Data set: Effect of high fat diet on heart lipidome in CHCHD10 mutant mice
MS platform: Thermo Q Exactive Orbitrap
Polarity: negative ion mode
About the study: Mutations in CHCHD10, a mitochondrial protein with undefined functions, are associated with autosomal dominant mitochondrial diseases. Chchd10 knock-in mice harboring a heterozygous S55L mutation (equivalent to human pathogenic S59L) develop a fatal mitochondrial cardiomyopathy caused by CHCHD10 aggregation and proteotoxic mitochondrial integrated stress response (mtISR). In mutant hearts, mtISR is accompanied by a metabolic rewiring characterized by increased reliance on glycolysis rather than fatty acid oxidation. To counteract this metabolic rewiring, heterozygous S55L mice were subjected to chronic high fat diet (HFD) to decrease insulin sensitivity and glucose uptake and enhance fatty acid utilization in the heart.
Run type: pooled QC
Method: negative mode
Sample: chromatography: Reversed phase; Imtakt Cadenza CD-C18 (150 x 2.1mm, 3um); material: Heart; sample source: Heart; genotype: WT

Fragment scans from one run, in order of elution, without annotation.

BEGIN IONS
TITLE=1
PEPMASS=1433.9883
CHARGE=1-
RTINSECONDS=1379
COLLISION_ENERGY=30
57.9182 12
78.9589 33
227.7788 15
230.2798 14
265.2548 14
266.8528 14
279.2318 100
401.2440 19
671.7291 16
700.5087 16
782.8013 16
795.3165 16
905.3735 17
1045.4834 16
END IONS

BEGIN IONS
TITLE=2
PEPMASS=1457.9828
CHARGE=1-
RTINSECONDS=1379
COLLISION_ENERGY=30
78.9587 63
96.9696 13
137.9348 14
152.9963 23
227.9010 13
239.2373 19
279.2334 100
375.2266 20
379.1672 13
931.0156 16
1120.2964 17
END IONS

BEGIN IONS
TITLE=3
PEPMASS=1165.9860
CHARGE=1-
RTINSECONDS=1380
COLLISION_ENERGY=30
61.1823 14
71.2562 14
73.2836 15
91.8088 100
101.7804 16
120.2099 16
169.9065 20
181.5841 16
220.8050 18
221.0948 22
END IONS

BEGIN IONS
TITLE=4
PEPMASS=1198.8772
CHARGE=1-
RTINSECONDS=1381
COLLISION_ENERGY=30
69.0886 11
78.9588 100
152.9959 20
191.9559 10
393.2409 23
452.4199 12
588.0986 11
899.0836 10
1016.0366 13
END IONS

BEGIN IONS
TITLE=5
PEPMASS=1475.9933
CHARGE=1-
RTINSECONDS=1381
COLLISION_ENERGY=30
78.9589 26
96.9696 5
152.9957 42
279.2328 100
280.2365 5
281.2491 9
305.2485 5
307.2643 14
415.2256 9
433.2360 5
695.4702 4
723.5005 3
END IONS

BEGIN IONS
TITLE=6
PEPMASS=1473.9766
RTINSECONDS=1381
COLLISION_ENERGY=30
78.9590 20
152.9956 34
279.2329 100
280.2371 7
281.2485 17
305.2492 11
415.2265 9
END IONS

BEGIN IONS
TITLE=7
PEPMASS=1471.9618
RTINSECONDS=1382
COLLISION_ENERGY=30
78.9592 15
115.1181 9
152.9958 59
242.2619 9
279.2325 100
280.2368 11
281.2493 13
364.6723 11
534.6940 9
736.5484 11
END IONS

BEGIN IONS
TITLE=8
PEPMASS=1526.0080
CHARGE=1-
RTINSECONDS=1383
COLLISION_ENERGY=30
78.9589 54
91.8095 84
96.3535 14
143.4922 13
152.9956 62
172.7561 14
210.9961 14
263.6684 13
279.2328 100
281.2477 55
307.2653 24
435.1772 13
500.8514 16
615.6346 17
843.2146 18
848.3458 15
1005.1909 16
1306.9377 18
END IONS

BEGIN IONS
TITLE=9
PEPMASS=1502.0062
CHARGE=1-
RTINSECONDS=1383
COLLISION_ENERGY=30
78.9590 29
91.8090 18
96.9695 4
147.2845 3
152.9958 63
279.2328 100
280.2362 11
281.2489 40
282.2531 5
303.2328 3
305.2494 16
307.2642 11
415.2276 6
433.2365 4
END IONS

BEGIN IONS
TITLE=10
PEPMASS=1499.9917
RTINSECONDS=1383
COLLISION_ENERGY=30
75.0581 3
78.9590 27
96.9697 4
126.0784 3
137.9238 3
152.9957 55
279.2326 100
280.2365 13
281.2491 49
307.2628 4
415.2265 8
548.9743 4
587.2411 4
1042.5928 4
1182.9888 4
END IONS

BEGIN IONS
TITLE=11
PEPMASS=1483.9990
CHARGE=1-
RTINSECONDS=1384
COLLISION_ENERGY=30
56.0285 6
62.0836 7
78.9590 62
150.8549 7
152.9959 49
267.2700 13
279.2335 100
281.2487 13
307.2614 9
403.2620 43
571.2263 9
END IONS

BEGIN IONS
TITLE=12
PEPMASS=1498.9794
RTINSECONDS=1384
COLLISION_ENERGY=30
78.9588 28
106.9636 5
150.1153 7
152.9954 49
279.2324 100
280.2355 14
281.2483 23
323.2998 6
415.2228 8
480.6692 6
932.4835 7
END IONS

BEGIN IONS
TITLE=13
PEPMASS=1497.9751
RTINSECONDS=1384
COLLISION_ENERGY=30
55.9568 5
65.9952 6
78.9590 25
97.1260 6
152.9960 54
188.0653 7
279.2329 100
372.0683 7
408.5013 7
1329.8690 8
1338.2848 7
1352.5834 7
END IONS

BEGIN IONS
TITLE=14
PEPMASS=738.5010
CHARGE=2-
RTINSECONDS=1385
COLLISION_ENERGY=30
87.8704 8
91.8056 11
91.8104 11
121.3220 7
122.2819 9
143.0774 7
152.9955 11
185.8362 10
279.2328 100
281.2487 35
299.7026 8
307.2647 37
348.0290 8
447.4077 9
689.2651 8
806.4221 8
1241.5806 10
1400.3892 9
END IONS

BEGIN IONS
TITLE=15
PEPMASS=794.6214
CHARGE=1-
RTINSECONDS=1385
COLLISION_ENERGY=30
61.0930 19
82.9761 19
146.0950 23
219.0657 100
233.0807 41
239.2812 22
260.2029 22
764.5804 25
779.5984 43
794.6166 82
END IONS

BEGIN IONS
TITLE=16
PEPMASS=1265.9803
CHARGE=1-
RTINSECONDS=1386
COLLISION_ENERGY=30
157.0392 61
194.0504 66
196.8882 57
201.0641 63
253.1802 65
327.0941 73
378.3281 65
429.9232 73
454.9530 88
560.1699 73
598.4460 80
605.2374 70
872.9312 75
967.5535 78
991.1085 100
1134.3375 82
END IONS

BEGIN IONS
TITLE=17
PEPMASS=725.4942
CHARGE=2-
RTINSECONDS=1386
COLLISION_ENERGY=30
55.9369 6
60.7638 6
91.8091 8
98.2146 8
98.7389 7
113.4496 7
122.2210 8
148.8196 8
152.9956 16
278.8476 9
279.2326 100
280.2387 11
281.2489 89
283.9399 8
363.1727 8
486.4975 8
528.6268 8
1094.0430 9
END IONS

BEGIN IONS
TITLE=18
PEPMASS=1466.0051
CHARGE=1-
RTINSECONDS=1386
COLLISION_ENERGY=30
53.9529 4
61.9913 5
78.9589 30
101.8554 6
152.9961 51
279.2327 100
280.2382 9
281.2485 24
295.2648 14
327.7850 6
847.9899 7
873.5409 7
942.1470 7
1013.5515 7
1130.7992 7
END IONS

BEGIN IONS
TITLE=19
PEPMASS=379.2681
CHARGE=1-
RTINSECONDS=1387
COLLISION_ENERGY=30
60.0144 35
71.8775 40
94.0176 38
112.0196 38
333.2623 100
351.4111 41
END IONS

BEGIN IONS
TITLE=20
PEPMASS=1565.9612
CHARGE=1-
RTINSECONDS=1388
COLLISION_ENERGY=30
50.3568 57
82.2538 78
101.2922 69
129.7290 85
136.8962 79
174.6055 87
190.1996 76
239.7044 82
291.3799 89
402.3892 86
585.0145 96
993.5488 100
END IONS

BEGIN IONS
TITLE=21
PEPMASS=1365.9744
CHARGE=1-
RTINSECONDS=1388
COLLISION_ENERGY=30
61.6370 73
106.1354 86
128.1971 98
497.5178 98
1111.8540 100
END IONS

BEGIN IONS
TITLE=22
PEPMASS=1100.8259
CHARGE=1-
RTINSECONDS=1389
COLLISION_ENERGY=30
61.0940 17
250.0916 19
327.2346 40
373.7832 21
505.4979 100
623.5327 21
869.0996 20
1037.8009 26
END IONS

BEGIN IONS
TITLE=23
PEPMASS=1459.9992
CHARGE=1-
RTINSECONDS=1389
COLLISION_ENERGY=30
78.9590 96
152.9953 18
198.7887 10
267.2693 17
279.2334 100
281.2483 14
375.2286 14
403.2604 16
430.2763 12
894.6646 13
1022.9241 15
1125.7030 13
1273.4485 13
END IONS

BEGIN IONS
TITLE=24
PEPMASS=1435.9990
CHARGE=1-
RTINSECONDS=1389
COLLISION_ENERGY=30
58.9940 21
78.9590 92
152.9955 52
156.8928 26
184.8926 23
209.2638 22
279.2330 100
281.2484 25
721.7050 26
767.3389 32
END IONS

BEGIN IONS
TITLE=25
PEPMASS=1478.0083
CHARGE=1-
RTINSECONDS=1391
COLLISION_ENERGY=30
78.9590 31
96.9695 5
152.9957 49
279.2328 100
280.2365 9
281.2486 26
307.2642 15
309.2806 5
415.2253 11
433.2362 4
697.4805 3
END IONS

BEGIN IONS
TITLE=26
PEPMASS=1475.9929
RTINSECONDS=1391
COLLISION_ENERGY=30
78.9590 23
96.9693 3
152.9958 39
279.2329 100
280.2358 7
281.2485 10
305.2490 5
307.2640 15
415.2261 7
433.2349 5
END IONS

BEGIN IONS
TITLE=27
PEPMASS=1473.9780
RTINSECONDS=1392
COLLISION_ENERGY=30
78.9589 20
152.9958 35
225.0729 4
279.2326 100
280.2358 3
281.2497 6
305.2475 13
368.8764 3
415.2241 5
433.2346 5
473.6535 3
524.6265 4
1059.2404 4
1212.5975 4
END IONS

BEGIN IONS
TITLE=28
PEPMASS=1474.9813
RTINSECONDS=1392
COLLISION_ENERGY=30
78.9589 24
96.9697 3
152.9957 45
279.2327 100
280.2368 18
281.2491 6
305.2506 9
307.2644 5
415.2251 10
1086.1575 3
END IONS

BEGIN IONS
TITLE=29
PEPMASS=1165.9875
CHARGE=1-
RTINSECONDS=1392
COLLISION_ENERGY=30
64.9681 76
88.8627 78
224.1366 79
310.7364 84
366.2924 84
466.8997 87
1113.0808 100
END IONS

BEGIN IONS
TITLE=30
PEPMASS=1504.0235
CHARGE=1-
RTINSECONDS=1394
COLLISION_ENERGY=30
74.5338 4
78.9590 39
91.8047 12
91.8106 15
111.7425 4
139.4689 4
142.8360 4
152.9957 68
279.2332 100
280.2368 7
281.2487 19
283.2647 6
305.2480 7
307.2637 39
664.9412 4
787.4598 4
1210.7683 5
1247.7084 5
END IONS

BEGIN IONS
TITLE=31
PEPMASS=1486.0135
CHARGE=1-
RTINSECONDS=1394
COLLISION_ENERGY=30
65.9399 10
78.9589 87
79.8755 9
92.1132 8
152.9960 62
264.1609 8
265.7971 9
267.2691 59
279.2327 100
281.2487 21
403.2601 63
651.2184 10
697.4954 11
1137.1042 11
1338.7871 11
END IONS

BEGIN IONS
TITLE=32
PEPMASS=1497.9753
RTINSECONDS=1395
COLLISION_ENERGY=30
59.9329 7
65.9678 9
78.9586 14
92.8707 10
152.9957 39
242.1731 10
279.2331 100
415.2266 13
828.3123 13
844.6409 14
884.4935 12
END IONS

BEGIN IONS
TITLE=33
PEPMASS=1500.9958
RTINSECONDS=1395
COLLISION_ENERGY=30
57.5145 12
78.9590 48
91.4911 12
91.8040 22
91.8102 56
94.3151 12
110.0171 11
152.9957 87
173.2244 14
266.5933 13
274.4557 12
279.2326 100
280.2358 17
281.2482 20
353.9425 12
366.5003 15
388.7039 12
883.1963 14
END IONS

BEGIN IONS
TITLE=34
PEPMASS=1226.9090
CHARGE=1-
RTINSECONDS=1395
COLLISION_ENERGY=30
54.0298 10
78.9589 100
152.9957 49
256.1050 11
421.2697 23
END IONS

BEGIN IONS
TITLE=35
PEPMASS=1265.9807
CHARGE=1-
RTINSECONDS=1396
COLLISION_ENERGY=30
67.0338 69
223.2264 75
549.2874 86
725.2160 96
1112.3475 100
1119.2144 86
END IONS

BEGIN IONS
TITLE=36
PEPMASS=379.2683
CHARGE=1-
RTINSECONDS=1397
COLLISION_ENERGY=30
158.9760 49
186.0169 50
311.1672 54
327.6718 47
333.2626 100
END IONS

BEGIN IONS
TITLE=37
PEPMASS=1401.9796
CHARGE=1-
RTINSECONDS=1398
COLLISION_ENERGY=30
78.9591 28
152.9958 50
255.2331 100
279.2325 19
281.2474 24
391.2235 11
409.2314 4
574.4307 3
622.0367 3
673.4736 5
END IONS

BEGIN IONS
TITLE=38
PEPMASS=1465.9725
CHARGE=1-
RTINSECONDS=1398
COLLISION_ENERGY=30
152.9955 81
279.2329 100
281.2452 19
495.0432 27
876.8571 23
939.3017 24
969.1172 21
1031.5919 27
END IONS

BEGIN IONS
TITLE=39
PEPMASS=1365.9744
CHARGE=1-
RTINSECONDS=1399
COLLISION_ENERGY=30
61.9117 79
285.2090 83
468.2112 87
549.1954 100
END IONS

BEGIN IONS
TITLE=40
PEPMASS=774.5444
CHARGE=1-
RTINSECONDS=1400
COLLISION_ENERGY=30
53.0152 70
212.7986 100
358.9573 91
751.2841 98
END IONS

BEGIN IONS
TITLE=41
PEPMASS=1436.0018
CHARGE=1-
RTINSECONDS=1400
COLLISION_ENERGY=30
57.9846 13
60.0292 16
65.8934 14
67.0786 16
78.9589 82
152.9954 42
201.9057 17
267.2686 25
279.2328 100
302.8218 19
403.2622 22
553.0972 19
599.5083 20
1230.4984 21
1362.4259 23
1424.4689 25
END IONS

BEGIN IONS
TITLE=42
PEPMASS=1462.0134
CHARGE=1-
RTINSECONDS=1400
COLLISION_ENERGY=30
78.9587 99
83.0726 42
151.8492 46
152.9959 83
192.1049 48
279.2329 100
281.2482 48
472.2885 52
545.8997 45
724.9868 49
1113.8649 56
END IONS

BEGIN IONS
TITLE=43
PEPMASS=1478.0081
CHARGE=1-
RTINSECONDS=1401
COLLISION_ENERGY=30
78.9590 25
96.9693 3
152.9958 47
279.2330 100
280.2370 16
281.2487 22
307.2650 16
415.2251 9
433.2365 8
723.5053 4
END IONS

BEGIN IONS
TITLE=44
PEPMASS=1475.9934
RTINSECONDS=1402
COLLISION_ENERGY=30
78.9590 26
152.9958 44
279.2329 100
280.2365 8
281.2490 8
305.2498 3
307.2660 13
415.2238 9
433.2336 3
END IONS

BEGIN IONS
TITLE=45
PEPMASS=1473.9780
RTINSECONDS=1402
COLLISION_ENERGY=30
78.9590 8
145.0521 4
152.9955 45
161.9070 4
275.2766 5
279.2326 100
280.2353 7
281.2461 11
305.2510 9
440.3096 5
627.4983 6
874.8877 6
END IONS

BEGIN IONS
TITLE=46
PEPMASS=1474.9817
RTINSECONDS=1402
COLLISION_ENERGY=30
78.9589 21
93.8656 4
152.9958 46
155.0451 4
242.8528 4
274.7751 4
279.2044 5
279.2327 100
279.2604 5
280.2355 17
281.2463 5
305.2489 6
306.2500 5
307.2640 4
389.1688 4
415.2271 6
473.3504 4
608.1604 5
END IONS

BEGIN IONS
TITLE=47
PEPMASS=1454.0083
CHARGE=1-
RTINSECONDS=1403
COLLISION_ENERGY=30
78.9590 44
96.9695 7
152.9957 82
255.2328 20
279.2329 95
280.2360 23
281.2485 100
282.2517 14
283.2650 16
307.2646 8
415.2258 9
416.2292 3
417.2396 9
697.4810 8
699.4920 7
END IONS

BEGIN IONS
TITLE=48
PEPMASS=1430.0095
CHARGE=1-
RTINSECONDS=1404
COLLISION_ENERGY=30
78.9590 40
96.9693 4
152.9957 70
255.2328 100
256.2366 4
279.2325 21
281.2484 64
282.2530 6
283.2639 11
307.2636 9
391.2255 14
409.2342 5
417.2412 4
673.4826 3
699.4981 6
END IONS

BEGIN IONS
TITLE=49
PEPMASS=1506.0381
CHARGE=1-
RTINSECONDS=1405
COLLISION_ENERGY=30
63.3755 14
68.2478 12
74.5626 12
77.4590 13
78.9590 31
91.8065 90
151.5226 13
152.9954 94
155.0022 14
165.8432 12
247.6425 16
279.2332 100
281.2493 15
649.1792 14
771.5076 14
1280.3473 17
1321.3523 20
1478.8846 16
END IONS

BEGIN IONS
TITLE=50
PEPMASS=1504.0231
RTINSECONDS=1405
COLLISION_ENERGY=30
53.9623 10
78.9587 24
85.6002 10
87.3399 10
132.2185 10
134.9911 10
152.9958 54
157.1516 11
172.0837 10
235.2551 10
279.2332 100
280.2338 12
281.2501 16
283.2635 41
307.2636 14
398.3038 10
542.3014 10
1154.1987 15
END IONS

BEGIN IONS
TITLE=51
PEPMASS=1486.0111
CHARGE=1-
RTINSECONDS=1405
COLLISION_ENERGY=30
74.0911 16
78.9588 48
111.9394 19
152.9955 41
160.0689 22
185.8153 22
239.9208 23
267.2684 26
279.2339 100
281.2465 24
642.6298 22
751.8356 23
1325.0934 24
END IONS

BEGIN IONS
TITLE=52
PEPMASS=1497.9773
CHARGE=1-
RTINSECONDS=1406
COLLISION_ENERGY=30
78.9587 18
78.9939 9
90.9367 10
140.1646 10
152.9958 40
187.1815 10
279.2333 100
280.2356 15
318.0390 12
409.2736 11
449.5458 11
874.9559 12
END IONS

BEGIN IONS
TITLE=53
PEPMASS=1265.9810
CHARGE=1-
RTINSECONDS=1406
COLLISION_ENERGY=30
87.9905 84
95.8669 83
98.0781 83
102.0505 80
142.9920 100
225.9647 98
466.7104 91
END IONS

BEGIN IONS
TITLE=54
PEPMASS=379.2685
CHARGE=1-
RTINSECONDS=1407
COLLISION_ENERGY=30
72.9136 19
133.9428 21
192.0748 22
311.1678 100
333.2629 84
END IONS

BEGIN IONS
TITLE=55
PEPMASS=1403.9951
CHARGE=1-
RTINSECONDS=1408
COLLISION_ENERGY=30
78.9590 22
152.9955 38
255.2328 100
256.2367 5
281.2485 47
391.2244 11
409.2324 3
673.4792 5
END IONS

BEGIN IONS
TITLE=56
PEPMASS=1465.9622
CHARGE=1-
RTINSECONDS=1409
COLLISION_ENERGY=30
78.9589 35
119.8875 22
175.8504 17
279.2319 100
302.0304 24
381.0503 22
433.3014 33
447.8521 23
END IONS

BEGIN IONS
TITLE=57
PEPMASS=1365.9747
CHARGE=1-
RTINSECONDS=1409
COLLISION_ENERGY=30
50.9152 65
93.9071 81
118.8638 73
136.8590 79
247.2973 76
313.7491 78
476.3417 82
503.1329 100
773.0461 89
END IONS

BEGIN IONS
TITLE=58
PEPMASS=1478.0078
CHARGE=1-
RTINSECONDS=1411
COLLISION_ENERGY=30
78.9589 33
91.0927 3
96.9694 6
152.9958 53
279.2330 100
280.2374 22
281.2492 24
307.2641 18
319.8061 3
433.2327 4
685.3928 4
723.5082 3
END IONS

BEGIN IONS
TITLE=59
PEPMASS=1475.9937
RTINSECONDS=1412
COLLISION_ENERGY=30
78.9590 25
152.9958 43
279.2330 100
280.2363 12
281.2487 9
305.2467 4
307.2661 16
415.2235 5
END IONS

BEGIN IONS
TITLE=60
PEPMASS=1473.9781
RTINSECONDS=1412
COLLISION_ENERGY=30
78.9589 27
123.0863 5
152.9959 52
165.9492 7
279.2088 6
279.2336 100
281.2473 8
305.2479 9
313.3064 5
320.7615 6
339.9595 6
433.2296 6
630.0113 8
751.3259 6
877.3491 7
981.2261 8
1105.7332 7
1468.8615 8
END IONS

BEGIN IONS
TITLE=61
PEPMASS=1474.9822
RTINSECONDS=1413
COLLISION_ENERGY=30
53.9866 5
66.8817 4
78.9589 27
152.9955 39
246.1886 5
279.2327 100
280.2357 17
281.2469 8
305.2502 8
1255.2250 6
1262.7035 6
1315.5420 6
1341.1228 6
END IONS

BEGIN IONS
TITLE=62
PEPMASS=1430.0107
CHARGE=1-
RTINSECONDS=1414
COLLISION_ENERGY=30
52.0369 6
78.9589 46
112.0617 8
152.9964 77
255.2333 100
256.2366 10
279.2322 34
281.2487 66
283.2625 13
391.2254 9
668.4049 9
730.1804 8
END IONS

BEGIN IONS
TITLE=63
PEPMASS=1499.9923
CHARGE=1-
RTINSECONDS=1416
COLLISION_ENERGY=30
78.9589 26
91.1253 14
225.0951 14
279.2324 100
281.2481 22
781.9501 16
1159.8695 17
END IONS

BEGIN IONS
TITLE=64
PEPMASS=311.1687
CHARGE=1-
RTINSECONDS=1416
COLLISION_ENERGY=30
183.0117 7
311.1687 100
END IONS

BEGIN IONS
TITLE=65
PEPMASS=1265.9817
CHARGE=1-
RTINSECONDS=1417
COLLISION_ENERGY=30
107.1274 73
148.0401 78
149.0348 85
565.9337 100
762.6250 84
1104.4755 94
1215.4373 92
END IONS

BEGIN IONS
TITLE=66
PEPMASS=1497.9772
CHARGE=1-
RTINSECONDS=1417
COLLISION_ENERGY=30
71.0852 13
78.9592 13
118.8344 13
152.9962 48
253.2536 18
277.9617 15
279.2328 100
751.3850 16
1065.0787 19
END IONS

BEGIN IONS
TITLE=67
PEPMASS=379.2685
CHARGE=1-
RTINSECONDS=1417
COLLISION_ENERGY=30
61.9879 14
89.9266 14
110.8426 14
118.9114 16
132.0597 13
311.1689 100
END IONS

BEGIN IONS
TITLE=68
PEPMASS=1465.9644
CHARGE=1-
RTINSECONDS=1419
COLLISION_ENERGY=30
78.9590 65
104.9981 63
128.8470 68
153.9028 62
279.2322 100
403.9128 64
768.0201 72
END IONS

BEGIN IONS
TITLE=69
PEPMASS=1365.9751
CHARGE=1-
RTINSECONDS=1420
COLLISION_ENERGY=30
66.0926 68
136.9498 92
356.9799 88
490.7219 100
END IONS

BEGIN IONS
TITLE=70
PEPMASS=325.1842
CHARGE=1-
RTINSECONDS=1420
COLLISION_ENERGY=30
183.0119 6
325.1842 100
END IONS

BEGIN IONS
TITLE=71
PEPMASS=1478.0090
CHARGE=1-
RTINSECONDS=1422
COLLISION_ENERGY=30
78.9590 33
90.8650 4
152.9956 48
254.9845 4
279.2327 100
280.2366 19
281.2477 19
287.7667 4
307.2650 9
309.2763 4
318.3958 5
415.2263 5
433.2366 6
510.4765 5
584.8056 5
743.0722 4
782.7490 6
1453.5947 6
END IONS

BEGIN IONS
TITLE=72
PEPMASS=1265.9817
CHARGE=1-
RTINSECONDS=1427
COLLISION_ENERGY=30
71.9934 71
145.1848 73
269.1925 81
290.6876 76
291.1757 75
317.6817 85
790.7429 100
END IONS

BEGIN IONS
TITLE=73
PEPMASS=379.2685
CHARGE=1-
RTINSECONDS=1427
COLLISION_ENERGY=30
58.8999 13
64.8998 11
87.9723 15
93.0322 13
311.1685 100
333.2622 36
END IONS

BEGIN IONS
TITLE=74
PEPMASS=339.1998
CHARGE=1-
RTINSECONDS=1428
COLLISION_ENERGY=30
89.8887 1
116.0919 1
183.0115 6
339.1996 100
END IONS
